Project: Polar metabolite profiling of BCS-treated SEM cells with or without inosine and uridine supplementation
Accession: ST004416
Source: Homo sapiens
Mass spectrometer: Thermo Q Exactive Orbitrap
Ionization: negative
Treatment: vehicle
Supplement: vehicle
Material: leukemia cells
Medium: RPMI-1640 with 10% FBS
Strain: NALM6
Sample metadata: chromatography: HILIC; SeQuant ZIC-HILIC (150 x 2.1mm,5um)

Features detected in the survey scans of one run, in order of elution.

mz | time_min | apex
153.991 | 11.86 | 6.3e5
304.079 | 11.86 | 3.1e5
109.009 | 11.86 | 2.8e5
256.236 | 11.86 | 1.7e5
198.062 | 11.88 | 1.8e6
481.977 | 11.88 | 1.7e6
197.975 | 11.88 | 1.2e6
87.009 | 11.88 | 1.0e6
197.915 | 11.88 | 8.6e5
139.995 | 11.88 | 5.1e5
197.958 | 11.88 | 4.3e5
83.014 | 11.88 | 4.0e5
198.006 | 11.88 | 3.9e5
154.048 | 11.88 | 3.6e5
198.020 | 11.88 | 3.1e5
154.986 | 11.88 | 3.0e5
345.027 | 11.88 | 2.4e5
385.062 | 11.88 | 2.0e5
107.996 | 11.88 | 1.6e5
126.987 | 11.88 | 1.6e5
181.993 | 11.88 | 1.5e5
184.980 | 11.88 | 1.4e5
136.995 | 11.90 | 1.2e6
127.005 | 11.90 | 1.0e6
138.987 | 11.90 | 8.9e5
135.988 | 11.90 | 8.3e5
125.008 | 11.90 | 4.4e5
373.022 | 11.90 | 3.4e5
420.046 | 11.90 | 2.0e5
111.996 | 11.90 | 1.7e5
72.993 | 11.90 | 1.6e5
257.031 | 11.90 | 1.6e5
260.992 | 11.90 | 1.6e5
124.999 | 11.90 | 1.3e5
107.992 | 11.92 | 5.2e5
288.036 | 11.92 | 1.9e5
196.664 | 11.92 | 1.8e5
199.324 | 11.92 | 1.7e5
219.052 | 11.92 | 1.6e5
198.283 | 11.92 | 1.5e5
168.985 | 11.94 | 1.4e6
339.057 | 11.94 | 8.9e5
219.969 | 11.94 | 7.2e5
98.490 | 11.94 | 4.3e5
357.027 | 11.94 | 3.3e5
96.004 | 11.94 | 2.4e5
511.074 | 11.94 | 1.9e5
449.038 | 11.94 | 1.6e5
82.996 | 11.94 | 1.3e5
198.060 | 11.96 | 1.4e6
197.911 | 11.96 | 1.4e6
85.029 | 11.96 | 1.3e6
138.021 | 11.96 | 1.3e6
99.009 | 11.96 | 9.3e5
460.900 | 11.96 | 7.0e5
214.986 | 11.96 | 5.6e5
421.043 | 11.96 | 5.0e5
418.962 | 11.96 | 3.3e5
349.042 | 11.96 | 2.8e5
73.029 | 11.96 | 2.2e5
110.001 | 11.96 | 1.8e5
151.982 | 11.96 | 1.6e5
201.982 | 11.96 | 1.6e5
568.982 | 11.96 | 1.2e5
80.965 | 11.98 | 1.2e6
319.031 | 11.98 | 1.1e6
226.019 | 11.98 | 8.6e5
167.990 | 11.98 | 5.8e5
317.936 | 11.98 | 2.8e5
367.974 | 11.98 | 2.4e5
152.998 | 11.98 | 2.4e5
263.475 | 11.98 | 1.7e5
187.026 | 11.98 | 1.4e5
96.009 | 11.98 | 1.4e5
247.046 | 11.98 | 1.2e5
148.995 | 11.98 | 1.1e5
461.057 | 12.00 | 6.6e5
154.982 | 12.00 | 1.9e5
164.019 | 12.00 | 1.2e5
267.072 | 12.02 | 3.1e5
154.049 | 12.02 | 2.9e5
201.987 | 12.02 | 1.6e5
335.062 | 12.02 | 1.1e5
197.967 | 12.04 | 4.1e5
383.046 | 12.04 | 3.1e5
502.878 | 12.04 | 2.2e5
504.877 | 12.04 | 1.8e5
287.041 | 12.04 | 1.5e5
198.066 | 12.06 | 3.8e5
197.957 | 12.06 | 2.9e5
273.025 | 12.06 | 2.0e5
479.068 | 12.06 | 1.8e5
181.026 | 12.06 | 1.4e5
94.996 | 12.06 | 1.2e5
378.048 | 12.06 | 1.0e5
139.024 | 12.06 | 9.6e4
197.917 | 12.08 | 2.6e5
462.060 | 12.08 | 1.5e5
219.052 | 12.08 | 1.5e5
188.983 | 12.08 | 1.4e5
305.051 | 12.08 | 1.2e5
297.153 | 12.08 | 1.1e5
259.046 | 12.10 | 5.0e5
459.905 | 12.10 | 2.7e5
449.057 | 12.10 | 2.2e5
219.015 | 12.10 | 1.1e5
117.021 | 12.12 | 8.1e5
87.009 | 12.12 | 5.3e5
153.992 | 12.12 | 5.0e5
197.970 | 12.12 | 2.4e5
307.031 | 12.12 | 2.0e5
461.903 | 12.12 | 1.5e5
155.019 | 12.12 | 1.2e5
170.996 | 12.12 | 1.2e5
265.020 | 12.12 | 1.0e5
111.021 | 12.12 | 8.5e4
407.083 | 12.12 | 8.3e4
258.985 | 12.12 | 8.3e4
136.005 | 12.12 | 6.8e4
95.014 | 12.12 | 6.5e4
215.978 | 12.14 | 3.1e5
263.041 | 12.14 | 1.3e5
88.040 | 12.14 | 9.3e4
131.000 | 12.14 | 8.1e4
249.025 | 12.16 | 1.4e5
217.018 | 12.16 | 1.2e5
365.975 | 12.16 | 8.0e4
408.059 | 12.16 | 7.1e4
146.019 | 12.16 | 6.5e4
85.004 | 12.16 | 6.3e4
341.073 | 12.18 | 2.3e5
81.046 | 12.18 | 9.4e4
166.045 | 12.18 | 6.8e4
140.000 | 12.18 | 6.0e4
261.025 | 12.20 | 4.1e5
539.069 | 12.20 | 2.2e5
385.062 | 12.20 | 1.8e5
175.034 | 12.20 | 7.1e4
235.046 | 12.20 | 6.3e4
168.031 | 12.20 | 5.8e4
86.025 | 12.22 | 1.2e5
286.919 | 12.22 | 1.1e5
474.897 | 12.22 | 7.2e4
116.980 | 12.22 | 6.7e4
351.057 | 12.22 | 6.3e4
426.057 | 12.24 | 5.6e5
172.026 | 12.24 | 3.9e5
511.074 | 12.24 | 1.3e5
467.048 | 12.24 | 1.2e5
431.047 | 12.24 | 1.2e5
516.965 | 12.24 | 9.8e4
437.057 | 12.24 | 7.8e4
193.036 | 12.24 | 6.4e4
92.027 | 12.24 | 6.3e4
124.042 | 12.24 | 4.9e4
198.020 | 12.24 | 4.0e4
293.015 | 12.26 | 1.4e5
134.995 | 12.26 | 1.2e5
427.940 | 12.26 | 1.1e5
202.984 | 12.26 | 7.5e4
128.000 | 12.26 | 6.8e4
158.995 | 12.28 | 1.5e5
339.992 | 12.28 | 5.5e4
211.019 | 12.28 | 4.7e4
288.917 | 12.28 | 4.5e4
99.009 | 12.30 | 6.4e5
512.955 | 12.30 | 2.2e5
118.006 | 12.30 | 6.8e4
533.078 | 12.30 | 6.5e4
523.074 | 12.30 | 5.1e4
116.000 | 12.30 | 5.1e4
210.035 | 12.30 | 4.5e4
265.056 | 12.30 | 4.3e4
221.031 | 12.30 | 3.9e4
216.015 | 12.31 | 1.3e6
87.009 | 12.31 | 6.9e5
323.062 | 12.31 | 1.2e5
309.010 | 12.31 | 4.3e4
269.131 | 12.31 | 3.9e4
295.885 | 12.33 | 2.2e5
559.097 | 12.33 | 6.7e4
138.966 | 12.33 | 6.2e4
371.025 | 12.33 | 6.2e4
554.967 | 12.33 | 4.4e4
403.052 | 12.33 | 2.6e4
451.073 | 12.35 | 2.7e5
297.883 | 12.35 | 1.7e5
315.995 | 12.35 | 1.4e5
391.052 | 12.35 | 8.6e4
284.268 | 12.35 | 7.3e4
80.012 | 12.35 | 6.5e4
221.155 | 12.35 | 4.9e4
379.052 | 12.35 | 3.1e4
99.009 | 12.37 | 5.9e5
309.046 | 12.37 | 8.1e4
505.064 | 12.37 | 4.8e4
321.046 | 12.39 | 2.7e5
579.028 | 12.39 | 1.5e5
381.031 | 12.39 | 1.0e5
82.961 | 12.39 | 6.1e4
